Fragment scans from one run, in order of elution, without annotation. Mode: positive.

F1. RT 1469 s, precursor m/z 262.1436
# Product m/z | I
146.0688 | 1505
147.1484 | 238
160.1803 | 271
186.0841 | 337
202.0974 | 3225
203.1056 | 1459
206.0811 | 9999
207.0514 | 1190
219.0617 | 536
220.0012 | 212
221.0545 | 256
232.0774 | 1345
246.0703 | 513

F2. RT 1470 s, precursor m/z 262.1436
# Product m/z | I
146.0463 | 1367
147.1876 | 202
160.0724 | 429
186.0970 | 376
202.0971 | 3088
203.1153 | 2183
204.0837 | 258
206.0547 | 9999
207.0374 | 1405
219.0429 | 689
219.9437 | 372
220.9141 | 396
232.0242 | 1289
233.0361 | 306
246.1595 | 521
247.1868 | 303

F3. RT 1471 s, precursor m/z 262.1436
# Product m/z | I
146.0717 | 1138
146.9967 | 345
160.1089 | 240
201.2422 | 204
202.1177 | 2380
203.1315 | 1718
205.1611 | 210
206.0424 | 9999
207.0129 | 1479
219.1324 | 866
219.9735 | 401
220.8817 | 433
232.1091 | 1530
233.2118 | 363
246.1705 | 796
247.1642 | 261

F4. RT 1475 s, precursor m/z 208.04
# Product m/z | I
89.0607 | 305
133.0706 | 735
136.1498 | 247
145.1734 | 238
146.9951 | 486
151.0414 | 1249
153.1973 | 207
157.9276 | 295
161.0118 | 881
165.0733 | 463
165.9526 | 5942
166.9458 | 9999
176.1618 | 221
178.0269 | 453

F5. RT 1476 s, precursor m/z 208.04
# Product m/z | I
127.0934 | 9999
151.1775 | 367
161.0801 | 1378
163.1617 | 540
164.9900 | 424
166.0176 | 6108
166.9530 | 9696
167.8079 | 413
179.0480 | 661

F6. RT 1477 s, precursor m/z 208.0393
# Product m/z | I
89.1064 | 250
127.1463 | 9882
133.1777 | 574
145.0478 | 447
147.1628 | 284
152.1873 | 281
153.1116 | 456
160.9624 | 629
163.0900 | 382
166.0730 | 6401
166.9245 | 9999
179.1245 | 384
180.0530 | 467
181.0802 | 206

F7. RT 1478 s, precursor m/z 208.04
# Product m/z | I
89.0905 | 304
124.9680 | 534
127.0944 | 9999
133.1394 | 284
137.0036 | 262
147.1566 | 235
151.1612 | 532
153.2025 | 338
161.0452 | 1680
163.0743 | 438
165.0986 | 342
165.9669 | 4965
166.9235 | 8764
168.0853 | 213
178.8592 | 934
181.1344 | 355

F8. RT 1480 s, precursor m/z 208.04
# Product m/z | I
83.0725 | 397
88.9176 | 349
109.1406 | 286
123.0804 | 427
127.0748 | 8505
133.0846 | 604
149.1259 | 462
161.0880 | 862
162.9689 | 462
165.0630 | 656
166.0064 | 6576
166.8656 | 9999
167.8351 | 652
175.0797 | 340
178.0209 | 354
181.1436 | 306

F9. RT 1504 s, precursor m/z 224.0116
# Product m/z | I
100.1250 | 366
143.1397 | 805
144.9845 | 283
149.1225 | 429
168.0642 | 295
179.1698 | 308
180.0030 | 201
182.0907 | 1042
182.8834 | 9999
183.8977 | 627
196.1223 | 1025
197.0163 | 330

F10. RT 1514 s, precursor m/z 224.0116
# Product m/z | I
143.1129 | 741
149.0784 | 462
177.2070 | 212
182.0960 | 1029
182.9299 | 9999
194.8620 | 568
196.2169 | 1094
197.0062 | 269

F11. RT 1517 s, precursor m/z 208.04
# Product m/z | I
89.0876 | 380
126.0541 | 258
127.0951 | 9999
147.1826 | 301
151.0901 | 1179
160.9956 | 528
163.1687 | 270
164.0974 | 289
165.1232 | 687
165.9753 | 5849
166.9838 | 9511
173.1055 | 452
179.1874 | 406

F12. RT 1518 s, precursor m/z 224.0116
# Product m/z | I
143.1588 | 511
149.0556 | 867
165.1166 | 285
177.0245 | 293
182.0846 | 1052
182.9038 | 9999
195.2362 | 251
196.2290 | 1219

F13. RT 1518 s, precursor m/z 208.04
# Product m/z | I
90.0802 | 238
93.0239 | 263
127.1416 | 9999
133.0748 | 650
144.9397 | 270
149.0716 | 829
151.1216 | 652
161.1253 | 1077
162.1420 | 382
163.0332 | 715
165.1771 | 602
166.0179 | 6083
166.9780 | 8217

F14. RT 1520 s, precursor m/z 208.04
# Product m/z | I
88.9594 | 354
122.9633 | 370
127.0997 | 9999
131.0997 | 412
133.0655 | 348
145.1470 | 411
147.1949 | 561
149.1046 | 379
161.1600 | 647
162.1194 | 299
165.0756 | 281
166.0099 | 5400
166.8645 | 7646
179.1420 | 303

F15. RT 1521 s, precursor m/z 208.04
# Product m/z | I
89.1176 | 589
120.9344 | 533
125.9905 | 321
127.1644 | 9999
137.1176 | 225
151.1746 | 350
161.0135 | 753
166.0583 | 5507
166.9174 | 6093
175.0836 | 252
179.9338 | 438

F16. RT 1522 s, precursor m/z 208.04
# Product m/z | I
127.1258 | 9999
133.1278 | 294
147.1145 | 203
149.1309 | 207
151.0415 | 583
161.0289 | 1719
163.0800 | 596
165.0721 | 660
165.9715 | 5263
166.9208 | 7182
181.2287 | 401

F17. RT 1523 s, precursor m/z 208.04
# Product m/z | I
127.1051 | 9999
151.1238 | 334
161.0603 | 475
163.0577 | 291
165.0705 | 544
166.0204 | 5659
166.9259 | 6562
179.1968 | 220

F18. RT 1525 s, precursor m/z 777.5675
# Product m/z | I
358.1211 | 2561
438.7370 | 4069
446.9456 | 1160
483.7500 | 380
492.3402 | 3352
521.0000 | 838
528.2819 | 2318
535.3932 | 5454
536.1235 | 8803
544.4586 | 1522
593.4084 | 4182
607.3788 | 1048
668.2111 | 1407
670.1209 | 1485
679.6349 | 1110
708.6450 | 3174
709.8941 | 3147
719.1986 | 2075
730.8601 | 1360
731.4058 | 4533
732.2144 | 9999
741.9018 | 2556

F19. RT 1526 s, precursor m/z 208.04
# Product m/z | I
95.0103 | 222
107.1209 | 220
123.1059 | 554
125.0577 | 473
126.0252 | 290
127.0613 | 9999
130.8794 | 299
145.1381 | 201
161.1320 | 545
163.0103 | 308
165.0015 | 350
166.0907 | 5400
166.9538 | 5351
179.1028 | 373

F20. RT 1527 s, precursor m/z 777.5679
# Product m/z | I
237.0713 | 4357
376.9049 | 6391
437.9011 | 7875
447.1143 | 1837
479.0258 | 1592
485.4317 | 3711
536.2968 | 2898
563.5794 | 4438
565.8487 | 5927
588.2288 | 5912
605.9523 | 1614
609.2582 | 4499
625.9145 | 3696
639.9150 | 3669
646.6076 | 3908
647.9434 | 5097
657.9485 | 1717
667.1108 | 2619
718.3694 | 6254
730.5675 | 9999
731.6316 | 6801
750.8640 | 2759

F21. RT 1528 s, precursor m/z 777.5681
# Product m/z | I
294.8771 | 1265
385.3045 | 3383
505.1497 | 3393
535.0361 | 2012
536.0765 | 5039
582.1271 | 1148
608.5273 | 2484
638.6281 | 1044
641.7863 | 1389
690.5654 | 3537
702.0303 | 2074
709.1103 | 1555
711.4114 | 2780
714.1686 | 9999
718.5328 | 2619
721.6932 | 1240
728.6632 | 2678
730.7059 | 4907
731.5905 | 3615
739.4167 | 691
740.4517 | 1470
741.0242 | 1268

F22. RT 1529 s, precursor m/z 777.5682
# Product m/z | I
326.7072 | 1337
514.2816 | 1223
536.2259 | 2903
538.3736 | 4536
593.3650 | 1294
595.0376 | 1537
614.2038 | 2489
631.3281 | 2741
652.0128 | 2964
671.6329 | 1452
688.3421 | 2746
688.8651 | 1390
691.2216 | 1484
694.9015 | 3149
709.7157 | 9999
717.9750 | 5034
730.8276 | 8774
732.6079 | 5815
733.1268 | 2033
736.4049 | 7382
740.5695 | 2355
742.2409 | 2085

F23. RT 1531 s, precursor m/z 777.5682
# Product m/z | I
348.7359 | 4387
503.0467 | 1833
509.4882 | 5507
522.2921 | 2060
535.2020 | 2092
536.1760 | 3606
566.3163 | 6054
593.5758 | 2551
640.1530 | 2346
658.1186 | 1590
691.9020 | 2143
695.1310 | 3459
708.6622 | 2297
712.6409 | 5395
718.1655 | 3476
730.0790 | 1590
730.7488 | 9999
732.1833 | 6445
735.2205 | 2817
740.5208 | 3098
745.2812 | 1711
749.0836 | 5981

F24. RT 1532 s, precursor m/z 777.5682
# Product m/z | I
301.0901 | 2315
386.4671 | 4404
447.2848 | 8124
448.4135 | 2016
473.2161 | 4375
482.1192 | 2472
498.9596 | 1850
630.8189 | 6025
668.9703 | 7939
671.8273 | 3767
677.9022 | 2998
690.6015 | 3762
696.4683 | 6279
709.0792 | 4936
709.8611 | 2656
716.7079 | 2113
731.0666 | 6191
734.4584 | 2174
735.5889 | 9999
736.6556 | 6533
740.2528 | 5122
741.8621 | 2766

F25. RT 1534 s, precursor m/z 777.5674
# Product m/z | I
404.4619 | 1229
471.3654 | 1203
505.2010 | 1327
575.9880 | 3664
590.6208 | 3947
593.5052 | 2966
603.6208 | 1014
619.4566 | 1695
620.3889 | 848
629.2136 | 4274
630.5834 | 556
686.8443 | 2427
697.7355 | 1814
708.9849 | 7885
718.1996 | 1492
719.1165 | 1428
730.7949 | 9999
732.8082 | 2851
735.2571 | 1821
741.9119 | 8417
742.8701 | 1533
748.0843 | 3532

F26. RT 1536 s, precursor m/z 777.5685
# Product m/z | I
298.7175 | 1099
349.9431 | 1556
420.7093 | 1172
492.5334 | 1030
594.1208 | 1748
617.3428 | 1404
640.7776 | 2381
641.9020 | 1886
663.0417 | 1045
684.7381 | 1981
701.3314 | 1623
711.8250 | 1670
712.6172 | 3335
714.8773 | 1521
717.4471 | 1549
720.2352 | 4709
721.3213 | 1744
722.7839 | 1448
731.0479 | 5463
735.7074 | 9999
740.2776 | 5615
741.3273 | 1362

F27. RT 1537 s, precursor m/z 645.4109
# Product m/z | I
301.9815 | 2929
303.2189 | 2771
304.9563 | 1578
357.3301 | 1744
446.7045 | 1553
451.6973 | 2206
459.7762 | 9818
493.7008 | 2573
500.9860 | 2042
526.2311 | 2287
577.4434 | 1972
578.1584 | 2242
580.8274 | 8354
598.3669 | 6088
599.0508 | 5639
600.2817 | 4692
603.1639 | 2678
606.6819 | 9999
607.6822 | 3278
609.4593 | 4426
613.7880 | 5439
617.1144 | 1861

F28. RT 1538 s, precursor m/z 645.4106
# Product m/z | I
227.0661 | 6205
314.2058 | 8031
326.0324 | 3220
376.4434 | 3239
378.0049 | 9999
386.1951 | 4499
390.0358 | 3217
413.4509 | 4099
460.1707 | 5458
476.7433 | 6166
512.9430 | 3523
525.5300 | 3137
553.2050 | 3415
563.9252 | 4736
564.5318 | 3769
581.0930 | 5707
582.1113 | 4912
583.5639 | 9477
585.8309 | 4519
598.6160 | 7699
599.2064 | 3703
599.7473 | 4743

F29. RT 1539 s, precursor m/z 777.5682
# Product m/z | I
244.2286 | 4572
325.0543 | 5615
367.2891 | 1750
430.4530 | 1625
536.0355 | 1996
583.2587 | 3779
594.2762 | 2424
641.4232 | 3884
658.4682 | 1319
660.9349 | 4548
662.2996 | 2008
663.6692 | 2727
717.5060 | 3908
718.1589 | 2654
731.6500 | 2793
734.8782 | 1965
735.4713 | 9999
738.8049 | 1444
740.0604 | 1438
741.0458 | 1743
742.1172 | 4755
744.8685 | 2583

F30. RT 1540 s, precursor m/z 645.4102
# Product m/z | I
234.1453 | 6210
307.1625 | 2257
337.3492 | 3359
352.9521 | 2049
440.7827 | 2198
458.2586 | 2741
459.9273 | 9999
485.2773 | 4057
494.3605 | 2108
515.3667 | 2030
537.3949 | 3825
562.0994 | 1972
568.1816 | 5092
572.4938 | 3132
586.2768 | 6713
597.8246 | 4687
599.2681 | 6586
603.6084 | 5893
604.3416 | 4838
608.1097 | 2365
608.7721 | 3401
616.3356 | 2915

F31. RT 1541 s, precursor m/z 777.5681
# Product m/z | I
342.2788 | 2944
428.4887 | 6152
503.0302 | 9657
533.9498 | 8451
536.7326 | 4536
569.0334 | 3393
626.3629 | 3281
641.2142 | 1897
689.5100 | 3794
699.1199 | 4011
709.7031 | 1987
715.8837 | 2342
718.5808 | 4243
730.1566 | 5795
730.8315 | 6796
732.1173 | 3300
735.2766 | 9457
736.7587 | 4985
740.5389 | 3178
742.1572 | 5126
747.3994 | 9999
748.3592 | 3281

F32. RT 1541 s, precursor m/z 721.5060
# Product m/z | I
327.1030 | 2658
328.1169 | 2491
378.2404 | 1066
397.7979 | 976
452.1266 | 1156
453.2622 | 854
454.1396 | 4406
468.0909 | 1220
469.0845 | 782
480.2722 | 1603
533.6265 | 1119
535.9202 | 1150
563.2316 | 579
580.0832 | 4533
581.5892 | 1202
592.4854 | 968
593.3668 | 1736
594.2705 | 9999
595.5803 | 1211
651.9196 | 606
674.9179 | 2842
684.0336 | 651

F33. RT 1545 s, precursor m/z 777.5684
# Product m/z | I
324.6667 | 377
355.0833 | 702
406.1067 | 1567
438.1210 | 921
524.7018 | 1540
536.0411 | 1449
589.9478 | 1241
606.7842 | 1929
610.1207 | 2358
625.9994 | 2627
636.6193 | 1948
640.8442 | 3000
663.1938 | 2232
676.5770 | 2087
691.0032 | 2597
708.6573 | 9999
710.6920 | 1313
723.1362 | 1402
730.3589 | 1551
731.1219 | 7045
731.8413 | 3073
735.5667 | 2849

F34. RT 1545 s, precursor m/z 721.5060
# Product m/z | I
263.1487 | 1211
327.1396 | 2069
328.1682 | 3017
431.1787 | 1091
453.1955 | 3664
454.1084 | 4462
459.8285 | 1379
467.0601 | 2431
468.2931 | 1891
479.7785 | 1990
491.0849 | 1102
533.9140 | 2641
580.2229 | 4755
593.3124 | 1500
594.4028 | 9999
595.5190 | 4431
652.9504 | 1267
660.8489 | 1118
673.6925 | 2051
674.8283 | 1736
680.9808 | 1267
683.8596 | 1476

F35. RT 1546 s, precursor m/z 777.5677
# Product m/z | I
268.0596 | 2732
371.3856 | 2724
490.7781 | 1752
538.9854 | 3154
563.3461 | 3418
568.1111 | 2423
590.0224 | 1310
622.8589 | 2839
624.1722 | 1886
641.7849 | 2012
642.5793 | 2480
648.4873 | 2391
655.2326 | 3357
660.0368 | 4260
663.3325 | 5820
703.3867 | 1391
709.0267 | 7304
714.1659 | 2290
717.0754 | 4089
735.0344 | 2064
740.9011 | 9999
742.3358 | 2905

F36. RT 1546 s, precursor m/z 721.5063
# Product m/z | I
327.0922 | 6201
328.0492 | 3962
329.1180 | 1053
342.9649 | 1775
453.1449 | 1806
454.2510 | 4585
468.3281 | 1734
534.0533 | 2341
535.0409 | 1625
554.5643 | 1471
579.1302 | 1830
580.5374 | 7011
584.0657 | 1639
593.1039 | 3696
594.2307 | 9999
595.4824 | 4934
634.6670 | 1493
673.9144 | 2915
674.7495 | 1957
675.3186 | 1617
679.4149 | 1307
680.9407 | 1839

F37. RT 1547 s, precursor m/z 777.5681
# Product m/z | I
457.1202 | 761
508.0392 | 771
515.2810 | 875
531.0941 | 1220
570.3318 | 1510
593.4519 | 556
608.4441 | 1239
615.9605 | 1119
629.3629 | 595
630.5416 | 1202
676.7034 | 998
679.3807 | 1003
704.5217 | 2435
708.9789 | 1199
722.4452 | 725
730.8048 | 9999
731.9503 | 593
735.6257 | 2361
737.1981 | 1448
740.9890 | 2106
741.5049 | 923
748.9749 | 616

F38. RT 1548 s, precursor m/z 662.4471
# Product m/z | I
205.1839 | 1232
247.1945 | 3242
248.2452 | 1241
254.9936 | 1664
289.2658 | 1025
291.1916 | 9355
292.1028 | 1705
335.1209 | 3374
336.1594 | 965
371.1120 | 1444
402.9163 | 1382
491.1602 | 4187
495.3611 | 1390
529.1765 | 880
551.2975 | 9999
567.1434 | 1110
570.7574 | 835
607.2777 | 9081
615.0444 | 2448
616.2642 | 881
617.2774 | 9745
627.0003 | 977

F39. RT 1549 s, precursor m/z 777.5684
# Product m/z | I
340.2742 | 2407
447.1155 | 1909
470.6679 | 6215
510.3835 | 2297
535.8403 | 6933
560.7804 | 2656
573.1154 | 5253
592.4451 | 2739
613.3658 | 3342
632.3705 | 4299
636.1371 | 2313
640.7336 | 5703
642.2049 | 2331
708.0285 | 4062
717.2006 | 2790
719.2843 | 6000
729.9652 | 5766
730.8630 | 8422
732.2092 | 7987
735.3092 | 4943
740.9187 | 9999
747.2822 | 3161

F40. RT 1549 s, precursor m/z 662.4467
# Product m/z | I
235.9667 | 950
283.7297 | 835
291.2151 | 9999
308.3139 | 704
335.1472 | 1847
403.0766 | 2365
423.1313 | 691
491.4042 | 1833
495.1864 | 2695
502.1728 | 690
543.3356 | 772
551.1779 | 7118
560.4117 | 685
573.2185 | 745
588.5400 | 819
607.2198 | 7065
615.0807 | 2378
615.9909 | 1661
617.2117 | 7153
618.1694 | 1463
622.1356 | 749
626.4801 | 1413

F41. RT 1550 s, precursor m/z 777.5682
# Product m/z | I
453.7032 | 798
476.1400 | 3752
481.9249 | 1612
521.1091 | 933
536.0342 | 1636
572.6212 | 712
590.1944 | 1083
593.6390 | 926
641.8631 | 1153
679.5628 | 5278
680.4410 | 997
690.4421 | 2044
691.4336 | 3276
691.9562 | 1405
696.5143 | 8319
697.1209 | 849
705.1523 | 2376
717.5581 | 978
718.7073 | 1503
720.3102 | 4382
731.3327 | 9999
732.0335 | 1843

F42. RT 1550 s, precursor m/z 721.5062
# Product m/z | I
326.9212 | 1605
328.0418 | 3188
369.8276 | 1256
440.2432 | 1077
453.2801 | 2910
454.1075 | 5429
468.2996 | 3549
469.0459 | 1149
533.9489 | 3967
534.8121 | 973
535.9379 | 1548
580.3081 | 7016
593.4188 | 4116
594.3297 | 9999
595.5653 | 2700
606.6205 | 994
644.1978 | 1030
652.7419 | 1048
664.4396 | 1118
673.9845 | 1001
675.1621 | 1952
676.0383 | 1000

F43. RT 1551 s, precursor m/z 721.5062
# Product m/z | I
323.2539 | 812
327.0628 | 3510
328.0586 | 3684
329.3085 | 635
453.0710 | 3359
454.2527 | 4030
465.1465 | 870
467.1656 | 1417
482.0360 | 604
508.5243 | 1683
520.7672 | 840
533.9564 | 2401
534.4781 | 819
580.3922 | 3278
581.2978 | 3506
592.7163 | 1567
594.2890 | 9999
595.3405 | 1631
649.8962 | 1378
661.0806 | 629
674.2609 | 2317
685.7358 | 1102

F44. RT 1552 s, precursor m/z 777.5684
# Product m/z | I
309.1660 | 1815
311.2500 | 233
445.0833 | 425
453.1930 | 763
476.2864 | 1553
526.8394 | 4079
609.5000 | 465
611.4470 | 1697
622.2062 | 1207
650.7029 | 1301
659.3768 | 955
660.1811 | 2402
692.6965 | 1683
695.1399 | 826
705.0319 | 1144
708.5380 | 956
713.3334 | 352
718.4167 | 593
730.8318 | 9999
731.5060 | 2846
741.6401 | 856
743.6667 | 268

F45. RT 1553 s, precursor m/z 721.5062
# Product m/z | I
327.1158 | 2345
328.1381 | 1315
395.9417 | 991
452.0607 | 708
453.2539 | 1351
454.1304 | 1041
467.2933 | 1374
468.1936 | 820
469.1840 | 1826
533.9163 | 1488
534.9587 | 2362
535.8677 | 1172
565.1136 | 679
580.3312 | 2798
582.3267 | 903
593.2379 | 1843
594.2670 | 9999
595.1740 | 2695
648.0554 | 741
662.8715 | 1031
675.1098 | 1285
676.2957 | 1329

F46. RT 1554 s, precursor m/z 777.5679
# Product m/z | I
258.8664 | 2790
276.9990 | 2563
415.8766 | 2849
429.2302 | 5380
467.4216 | 7280
472.4375 | 4209
497.7518 | 3440
499.2822 | 8730
523.0861 | 3193
537.5377 | 2434
550.0659 | 3977
558.3698 | 3718
617.8405 | 4182
640.4687 | 6742
687.1577 | 2946
708.7925 | 5869
714.3344 | 4694
717.7258 | 4345
718.2641 | 4336
724.1202 | 3340
731.0610 | 9999
731.9739 | 6567

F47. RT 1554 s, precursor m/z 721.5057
# Product m/z | I
326.9541 | 5781
328.1113 | 4602
440.4814 | 1931
453.2469 | 2512
454.1063 | 6606
467.2821 | 4604
468.2371 | 3374
534.1364 | 3174
534.8558 | 1554
536.1364 | 1268
540.1693 | 1509
579.4429 | 3012
580.2504 | 6733
581.1757 | 2118
593.8002 | 5112
594.4024 | 9999
595.2721 | 5429
644.6382 | 1577
651.6642 | 2191
652.6781 | 1517
675.7533 | 2239
680.1165 | 2729

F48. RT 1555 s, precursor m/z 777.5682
# Product m/z | I
323.2844 | 1577
377.9519 | 2851
395.3007 | 1816
451.4150 | 3015
482.4480 | 1931
515.0721 | 3669
522.3010 | 1492
527.1467 | 3149
535.6566 | 5786
537.0330 | 1637
594.5813 | 2766
631.0502 | 3635
638.9824 | 3950
663.6098 | 4314
666.0429 | 2037
686.8258 | 3618
698.7848 | 2232
703.2119 | 1688
709.5764 | 1839
718.7512 | 1598
730.8663 | 9999
739.3437 | 2885

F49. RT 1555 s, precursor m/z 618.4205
# Product m/z | I
235.0650 | 1610
247.1875 | 1241
255.1325 | 1316
265.1201 | 739
291.1792 | 9999
292.2994 | 1153
299.2799 | 630
317.0127 | 2001
334.8670 | 664
335.4060 | 1185
359.2544 | 1016
365.0295 | 854
423.7531 | 655
432.0491 | 856
447.2317 | 3127
528.9823 | 751
550.1517 | 757
550.6732 | 1382
570.8270 | 1411
571.9561 | 1050
573.2327 | 6323
574.2546 | 1577

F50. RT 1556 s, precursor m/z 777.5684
# Product m/z | I
413.3797 | 2248
515.2887 | 2905
536.1562 | 4741
537.2340 | 3501
538.2786 | 2610
546.7252 | 4553
581.8613 | 1805
602.9073 | 4577
604.6644 | 3916
608.2301 | 4216
649.9516 | 3745
677.5463 | 6166
685.0594 | 8637
708.6561 | 9921
712.9513 | 6811
716.4532 | 1946
717.6152 | 5395
719.2117 | 2119
721.6529 | 2773
723.2758 | 2179
730.9924 | 8310
732.4233 | 9999

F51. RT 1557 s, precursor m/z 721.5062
# Product m/z | I
327.1067 | 4182
327.9904 | 1921
329.1299 | 3278
453.1774 | 1255
454.0806 | 3183
468.2523 | 2190
469.2124 | 865
480.0637 | 694
532.7913 | 638
533.7997 | 606
579.2591 | 1072
580.3401 | 6293
581.1985 | 586
593.3635 | 2248
594.3842 | 9999
595.3699 | 2807
631.2850 | 918
654.3328 | 602
662.2545 | 496
666.5851 | 561
674.8688 | 3147
675.6074 | 1130

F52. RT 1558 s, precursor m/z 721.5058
# Product m/z | I
327.1880 | 1610
328.1999 | 2756
438.4858 | 859
451.7844 | 550
454.1609 | 4126
468.3040 | 1240
469.1975 | 498
479.9634 | 519
482.2803 | 520
531.8052 | 760
533.9348 | 3401
534.6859 | 1213
579.3755 | 1269
580.3547 | 4785
581.2969 | 2008
593.0225 | 832
593.5275 | 704
594.3945 | 9999
595.2755 | 595
596.4247 | 820
676.1140 | 523
686.2700 | 596

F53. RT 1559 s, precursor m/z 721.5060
# Product m/z | I
327.1547 | 8339
328.1550 | 5610
453.2074 | 4978
454.1279 | 9999
467.3097 | 1628
468.0811 | 2915
469.3734 | 2641
480.0861 | 2486
533.9115 | 3003
536.0391 | 2142
580.3462 | 8290
593.4181 | 8861
594.4825 | 5375
595.3046 | 5961
600.7298 | 1758
659.9087 | 1429
662.1985 | 1863
664.7054 | 1798
674.0353 | 2152
674.9815 | 3286
675.9849 | 1671
686.4706 | 3696

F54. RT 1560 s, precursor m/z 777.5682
# Product m/z | I
241.2815 | 2607
393.3784 | 1327
445.1510 | 2445
454.0873 | 2549
495.2736 | 1335
532.3925 | 3371
536.1592 | 5410
575.3631 | 1308
591.4567 | 1900
620.7247 | 3828
641.2916 | 1407
642.4410 | 7861
650.5881 | 4140
694.5038 | 3252
705.5346 | 2248
715.6779 | 2317
723.1059 | 4274
730.3231 | 9999
731.5079 | 2448
733.5438 | 2049
735.6003 | 5117
741.4625 | 1935

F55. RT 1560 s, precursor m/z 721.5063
# Product m/z | I
326.9733 | 4394
328.1770 | 1844
330.2049 | 788
452.7205 | 1648
453.4401 | 725
454.1834 | 4660
455.3014 | 781
467.1799 | 2132
468.0317 | 1265
534.0941 | 1604
536.2260 | 856
579.3830 | 1983
580.4600 | 3864
581.2066 | 1583
582.4673 | 1568
593.1020 | 926
594.3908 | 9999
654.7522 | 733
662.3755 | 1026
674.0675 | 837
674.8190 | 1710
684.5343 | 989

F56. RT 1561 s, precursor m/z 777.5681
# Product m/z | I
356.2528 | 3208
399.2777 | 1824
417.1068 | 4292
460.1938 | 2719
461.4724 | 2773
499.2225 | 1396
517.1024 | 3432
526.6033 | 4509
534.2143 | 1257
572.4448 | 1299
581.6712 | 2204
602.8669 | 2629
620.7988 | 1279
623.4157 | 2130
664.3790 | 1346
689.4524 | 2384
708.5636 | 3549
709.3044 | 1205
717.7489 | 3518
730.1887 | 6088
731.0668 | 9999
736.5855 | 1432

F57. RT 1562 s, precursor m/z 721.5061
# Product m/z | I
327.0559 | 5395
328.1416 | 3855
329.2843 | 1467
453.0611 | 6293
454.2542 | 4272
466.8672 | 1982
468.3116 | 3452
533.9691 | 3047
535.5523 | 1313
536.2415 | 1800
579.4827 | 3342
580.3373 | 3647
581.4276 | 2023
593.3615 | 3073
594.3115 | 9999
595.2820 | 2705
596.1005 | 1079
649.1569 | 1095
663.4399 | 973
674.7515 | 1349
679.5592 | 2746
685.3898 | 1422

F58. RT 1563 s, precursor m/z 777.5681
# Product m/z | I
274.9660 | 7480
337.9539 | 835
444.7015 | 1023
477.0327 | 2499
534.0299 | 5434
564.9568 | 1355
632.4953 | 3291
636.8275 | 3271
639.0343 | 1771
651.1752 | 2286
664.2300 | 3005
674.6720 | 1882
686.7805 | 1398
705.1183 | 1193
708.7966 | 925
716.3655 | 1418
717.5372 | 957
730.9437 | 9999
731.6333 | 953
733.3718 | 1544
741.4235 | 2373
746.5054 | 5312

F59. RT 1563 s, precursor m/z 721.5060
# Product m/z | I
304.8777 | 2671
327.0713 | 6547
327.9947 | 2705
423.3033 | 1643
453.1536 | 4565
454.4121 | 7807
455.3925 | 1066
467.2935 | 3957
468.2982 | 1511
479.9488 | 2903
534.2029 | 1254
535.0088 | 1672
536.3974 | 1279
579.4861 | 1485
580.3300 | 6659
593.1185 | 2199
594.3972 | 9999
595.4376 | 4257
652.9403 | 1481
673.8279 | 1004
674.8710 | 2944
685.0264 | 1485

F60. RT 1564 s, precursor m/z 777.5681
# Product m/z | I
355.2236 | 1373
413.4822 | 2453
482.3048 | 1255
489.1214 | 1593
499.1171 | 2910
500.9592 | 1473
538.1995 | 1883
568.1168 | 1935
607.3068 | 3091
628.8314 | 3415
648.9633 | 3327
668.6339 | 1666
691.1400 | 1125
708.4510 | 2148
709.0328 | 7070
709.9040 | 2593
719.2008 | 1290
730.7603 | 9999
735.9080 | 3169
742.0276 | 1824
748.2758 | 2048
752.3846 | 1088

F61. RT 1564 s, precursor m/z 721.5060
# Product m/z | I
327.0033 | 5214
328.0998 | 8080
343.1219 | 1697
453.0928 | 1533
454.2495 | 6972
456.2346 | 1191
467.3199 | 2651
468.1455 | 3195
469.2916 | 2954
533.9509 | 1977
534.9374 | 1799
536.1304 | 2402
579.1901 | 2075
580.4480 | 9999
581.3961 | 2208
593.2204 | 4340
593.7466 | 1190
594.2832 | 9750
595.4365 | 2119
671.9808 | 1202
674.8245 | 3042
675.8989 | 2328

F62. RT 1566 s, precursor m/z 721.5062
# Product m/z | I
327.0311 | 9999
328.2513 | 3288
421.2016 | 1083
451.7947 | 932
453.1270 | 2401
454.0880 | 3813
455.2480 | 1265
467.0176 | 1424
467.7776 | 2167
468.4212 | 1444
515.9750 | 911
574.1586 | 1268
579.2928 | 4780
580.3723 | 5117
581.2470 | 2184
593.9504 | 6386
594.5432 | 8573
595.5575 | 3476
673.7536 | 929
674.5089 | 1362
675.0902 | 1680
684.9034 | 1176

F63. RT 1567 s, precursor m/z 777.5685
# Product m/z | I
217.0833 | 2098
311.3166 | 1854
347.9791 | 2384
405.9214 | 3574
466.4429 | 1918
492.7640 | 2856
494.7555 | 1842
504.9970 | 3962
522.1653 | 1966
619.1033 | 2925
621.5906 | 2391
640.9090 | 3589
663.1650 | 2132
677.2319 | 2390
679.1841 | 3078
696.4861 | 3811
700.2133 | 1415
718.8259 | 3022
729.8422 | 8329
731.0301 | 1712
732.2657 | 9999
736.5657 | 2219

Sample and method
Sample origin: Thalassiosira pseudonana
Acquired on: Thermo Scientific LTQ FT Ultra
Preparation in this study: Extracts reconstituted in 90:10 water:acetonitrile; reverse-phase Synergi Fusion-RP column; LTQ FT Ultra, ESI positive, m/z 100-1000.
Study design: The study characterizes dissolved organic matter produced by the diatom Thalassiosira pseudonana using untargeted metabolomics. It profiles both intracellular (endo) and extracellular (exo) metabolites.
Extract: 90:10 water:acetonitrile
Method: reverse phase LC, LTQ FT Ultra, ESI positive
Title: MetaboLights MTBLS144 - GNPS Dissolved organic matter produced by Thalassiosira pseudonana
Repository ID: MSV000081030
